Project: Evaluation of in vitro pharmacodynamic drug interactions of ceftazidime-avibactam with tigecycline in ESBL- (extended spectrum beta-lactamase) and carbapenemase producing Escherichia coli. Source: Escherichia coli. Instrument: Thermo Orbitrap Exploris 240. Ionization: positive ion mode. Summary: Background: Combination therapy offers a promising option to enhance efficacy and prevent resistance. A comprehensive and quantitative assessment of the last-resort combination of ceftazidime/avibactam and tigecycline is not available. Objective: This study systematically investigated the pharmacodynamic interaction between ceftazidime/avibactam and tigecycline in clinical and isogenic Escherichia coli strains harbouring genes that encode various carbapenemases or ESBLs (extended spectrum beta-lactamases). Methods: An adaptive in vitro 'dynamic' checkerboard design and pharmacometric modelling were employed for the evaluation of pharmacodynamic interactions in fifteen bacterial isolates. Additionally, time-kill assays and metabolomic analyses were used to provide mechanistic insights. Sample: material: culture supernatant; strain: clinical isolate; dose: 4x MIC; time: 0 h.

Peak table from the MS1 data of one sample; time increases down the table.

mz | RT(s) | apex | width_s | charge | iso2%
707.467 | 61 | 1.2e6 | 6 | 1 | -
408.249 | 61 | 1.0e6 | 5 | - | -
385.197 | 61 | 9.5e5 | 6 | - | -
246.183 | 61 | 9.5e5 | 11 | - | -
380.194 | 61 | 9.2e5 | 12 | - | -
183.149 | 61 | 9.2e5 | 13 | - | -
622.417 | 61 | 9.1e5 | 5 | - | -
210.135 | 61 | 8.6e5 | 4 | - | -
620.365 | 61 | 8.5e5 | 6 | - | -
360.192 | 61 | 8.3e5 | 19 | 1 | -
445.302 | 61 | 7.4e5 | 8 | - | -
572.311 | 61 | 7.3e5 | 6 | - | -
740.491 | 61 | 6.2e5 | 8 | 1 | -
337.223 | 61 | 5.9e5 | 17 | - | -
187.108 | 61 | 5.4e5 | 16 | - | -
377.226 | 61 | 5.1e5 | 14 | - | -
378.238 | 61 | 4.9e5 | 8 | - | -
199.108 | 62 | 3.3e6 | 22 | 1 | -
657.454 | 62 | 3.2e6 | 11 | 1 | -
655.438 | 62 | 3.0e6 | 7 | 1 | -
643.438 | 62 | 2.8e6 | 10 | 1 | -
317.226 | 62 | 2.2e6 | 21 | - | -
461.273 | 62 | 1.7e6 | 12 | 1 | -
350.205 | 62 | 1.7e6 | 16 | 1 | -
350.174 | 62 | 1.6e6 | 18 | 1 | -
572.401 | 62 | 1.5e6 | 12 | 1 | -
532.310 | 62 | 1.3e6 | 10 | 1 | -
693.451 | 62 | 1.1e6 | 5 | 1 | -
681.451 | 62 | 1.0e6 | 7 | 1 | -
171.149 | 62 | 9.7e5 | 22 | - | -
492.289 | 62 | 9.5e5 | 7 | - | -
366.179 | 62 | 9.2e5 | 17 | - | -
477.247 | 62 | 9.1e5 | 12 | - | -
548.284 | 62 | 5.9e5 | 10 | - | -
313.154 | 62 | 5.8e5 | 10 | - | -
679.436 | 62 | 5.8e5 | 8 | - | -
665.420 | 62 | 5.7e5 | 7 | - | -
169.133 | 62 | 5.2e5 | 10 | - | -
574.417 | 62 | 5.1e5 | 8 | - | -
641.422 | 63 | 5.2e5 | 16 | - | -
199.144 | 64 | 2.2e6 | 22 | 1 | -
560.401 | 64 | 1.8e6 | 14 | 1 | -
263.142 | 64 | 9.4e5 | 17 | 1 | -
74.060 | 64 | 6.8e5 | 76 | - | -
88.112 | 64 | 6.2e5 | 25 | - | -
242.186 | 65 | 3.8e6 | 22 | - | -
314.207 | 65 | 3.1e6 | 23 | 1 | -
327.210 | 65 | 5.4e5 | 23 | - | -
544.370 | 66 | 6.1e5 | 17 | 1 | -
336.192 | 67 | 1.3e6 | 21 | 1 | -
631.438 | 67 | 7.5e5 | 12 | - | -
312.192 | 67 | 5.2e5 | 24 | - | -
494.811 | 67 | 7.0e5 | 28 | - | -
120.081 | 70 | 1.3e6 | 9 | - | -
155.081 | 72 | 2.0e6 | 12 | - | -
154.086 | 73 | 2.7e6 | 15 | - | -
120.081 | 75 | 1.3e6 | 19 | - | -
235.119 | 75 | 6.4e5 | 36 | - | -
132.102 | 78 | 5.2e6 | 5 | - | -
226.155 | 79 | 6.1e5 | 29 | - | -
594.397 | 79 | 5.5e5 | 34 | - | -
90.055 | 80 | 1.3e6 | 6 | - | -
490.817 | 80 | 5.4e5 | 35 | - | -
147.113 | 85 | 6.5e5 | 127 | - | -
354.239 | 86 | 1.0e6 | 5 | - | -
228.171 | 86 | 5.5e5 | 30 | - | -
341.207 | 87 | 5.5e5 | 5 | - | -
340.223 | 88 | 5.0e6 | 5 | 1 | -
370.270 | 88 | 4.2e6 | 5 | 1 | -
297.217 | 88 | 1.5e6 | 5 | 1 | -
304.300 | 89 | 3.3e6 | 30 | 1 | 4
283.201 | 89 | 5.5e5 | 5 | - | -
301.212 | 90 | 2.3e6 | 6 | 1 | -
327.191 | 90 | 9.6e5 | 5 | 1 | -
359.217 | 90 | 8.2e5 | 5 | - | -
400.280 | 90 | 6.1e5 | 5 | - | -
603.396 | 90 | 5.3e5 | 5 | - | -
154.086 | 92 | 4.4e6 | 17 | 1 | -
356.254 | 92 | 3.6e6 | 4 | 1 | -
195.113 | 92 | 2.3e6 | 5 | - | -
365.186 | 92 | 1.7e6 | 4 | - | -
252.147 | 92 | 1.1e6 | 19 | - | -
357.202 | 92 | 9.2e5 | 5 | - | -
313.154 | 92 | 5.3e5 | 5 | - | -
144.102 | 92 | 5.7e6 | 4 | - | -
331.201 | 92 | 4.4e6 | 4 | 1 | -
287.196 | 92 | 3.2e6 | 5 | 1 | -
467.322 | 92 | 2.2e6 | 5 | 1 | -
325.175 | 92 | 2.1e6 | 5 | - | -
363.228 | 92 | 1.6e6 | 5 | 1 | -
112.112 | 92 | 1.1e6 | 4 | - | -
335.196 | 92 | 9.6e5 | 4 | - | -
386.265 | 92 | 8.9e5 | 5 | - | -
349.212 | 92 | 8.1e5 | 5 | - | -
388.222 | 92 | 5.1e5 | 6 | - | -
98.096 | 92 | 5.1e5 | 4 | - | -
191.154 | 93 | 6.1e6 | 4 | - | -
261.123 | 93 | 5.0e6 | 4 | 1 | -
213.123 | 93 | 4.1e6 | 5 | - | -
243.170 | 93 | 3.6e6 | 4 | - | -
202.086 | 93 | 2.5e6 | 3 | - | -
130.159 | 93 | 2.5e6 | 3 | - | -
453.307 | 93 | 1.7e6 | 4 | - | -
311.160 | 93 | 1.7e6 | 4 | - | -
312.191 | 93 | 1.7e6 | 5 | - | -
359.160 | 93 | 1.7e6 | 6 | - | -
294.181 | 93 | 1.6e6 | 4 | - | -
370.233 | 93 | 1.5e6 | 4 | - | -
273.181 | 93 | 1.4e6 | 6 | - | -
321.181 | 93 | 1.4e6 | 4 | - | -
372.249 | 93 | 1.3e6 | 4 | - | -
239.139 | 93 | 1.1e6 | 13 | - | -
181.133 | 93 | 1.1e6 | 4 | - | -
362.207 | 93 | 9.7e5 | 4 | - | -
402.239 | 93 | 9.7e5 | 5 | - | -
339.170 | 93 | 9.6e5 | 4 | - | -
195.123 | 93 | 9.0e5 | 6 | - | -
397.212 | 93 | 8.8e5 | 4 | - | -
167.081 | 93 | 8.1e5 | 4 | - | -
343.186 | 93 | 7.7e5 | 3 | - | -
614.411 | 93 | 7.2e5 | 5 | - | -
179.154 | 93 | 7.2e5 | 3 | - | -
324.192 | 93 | 7.1e5 | 6 | - | -
384.249 | 93 | 6.8e5 | 4 | - | -
428.275 | 93 | 5.7e5 | 3 | - | -
285.144 | 93 | 5.3e5 | 4 | - | -
392.216 | 93 | 5.3e5 | 6 | - | -
295.162 | 93 | 5.3e5 | 3 | - | -
253.154 | 93 | 5.1e5 | 6 | - | -
346.180 | 94 | 7.3e5 | 7 | - | -
148.112 | 94 | 6.2e5 | 3 | - | -
167.118 | 94 | 5.1e5 | 8 | - | -
163.123 | 95 | 1.1e6 | 9 | - | -
243.149 | 96 | 1.8e6 | 6 | 1 | -
246.243 | 96 | 1.5e6 | 4 | 1 | -
373.197 | 96 | 9.9e5 | 6 | - | -
171.113 | 96 | 7.9e5 | 8 | - | -
86.060 | 96 | 6.7e5 | 6 | - | -
494.811 | 97 | 9.0e5 | 6 | - | -
359.181 | 98 | 6.3e6 | 5 | 1 | -
603.359 | 98 | 2.3e6 | 4 | 1 | -
280.165 | 98 | 1.5e6 | 5 | - | -
381.163 | 98 | 1.0e6 | 5 | - | -
397.137 | 98 | 8.1e5 | 5 | - | -
686.397 | 98 | 5.2e5 | 8 | - | -
515.343 | 99 | 1.9e6 | 3 | - | -
603.395 | 99 | 9.1e5 | 3 | - | -
341.171 | 99 | 8.7e5 | 4 | - | -
598.381 | 99 | 5.0e5 | 4 | - | -
340.223 | 100 | 5.4e6 | 4 | 1 | -
257.149 | 100 | 3.8e6 | 6 | - | -
271.165 | 100 | 3.3e6 | 6 | - | -
358.233 | 100 | 2.9e6 | 5 | - | -
416.239 | 100 | 2.1e6 | 6 | - | -
329.207 | 100 | 1.7e6 | 5 | - | -
363.191 | 100 | 1.6e6 | 4 | - | -
169.097 | 100 | 9.5e5 | 6 | - | -
297.181 | 100 | 6.8e5 | 4 | - | -
501.292 | 100 | 6.0e5 | 5 | - | -
291.134 | 101 | 5.2e6 | 3 | - | -
343.186 | 101 | 4.8e6 | 3 | - | -
552.339 | 101 | 4.4e6 | 4 | - | -
315.191 | 101 | 3.5e6 | 4 | - | -
414.260 | 101 | 3.3e6 | 4 | 1 | -
158.117 | 101 | 3.1e6 | 5 | - | -
400.244 | 101 | 2.7e6 | 4 | - | -
293.149 | 101 | 2.5e6 | 5 | - | -
345.202 | 101 | 2.4e6 | 4 | - | -
312.192 | 101 | 2.2e6 | 6 | - | -
330.202 | 101 | 2.2e6 | 3 | - | -
420.249 | 101 | 2.2e6 | 4 | - | -
208.097 | 101 | 2.1e6 | 3 | - | -
305.149 | 101 | 2.1e6 | 4 | - | -
313.176 | 101 | 2.0e6 | 4 | - | -
402.223 | 101 | 2.0e6 | 5 | - | -
301.176 | 101 | 1.9e6 | 3 | - | -
411.260 | 101 | 1.9e6 | 5 | - | -
349.176 | 101 | 1.8e6 | 4 | - | -
386.207 | 101 | 1.6e6 | 3 | - | -
347.196 | 101 | 1.5e6 | 3 | - | -
402.238 | 101 | 1.5e6 | 3 | - | -
288.192 | 101 | 1.5e6 | 7 | - | -
172.097 | 101 | 1.4e6 | 5 | - | -
325.176 | 101 | 1.4e6 | 4 | - | -
337.176 | 101 | 1.4e6 | 3 | - | -
385.244 | 101 | 1.3e6 | 5 | - | -
137.107 | 101 | 1.3e6 | 8 | - | -
329.171 | 101 | 1.2e6 | 19 | - | -
367.186 | 101 | 1.1e6 | 5 | - | -
228.123 | 101 | 1.1e6 | 4 | - | -
305.170 | 101 | 1.0e6 | 6 | - | -
323.160 | 101 | 9.7e5 | 6 | - | -
249.123 | 101 | 9.3e5 | 6 | - | -
398.229 | 101 | 9.1e5 | 3 | - | -
430.255 | 101 | 9.0e5 | 4 | - | -
378.202 | 101 | 8.8e5 | 4 | - | -
412.244 | 101 | 8.8e5 | 5 | - | -
478.254 | 101 | 8.5e5 | 4 | - | -
308.160 | 101 | 8.0e5 | 6 | - | -
311.160 | 101 | 7.7e5 | 3 | - | -
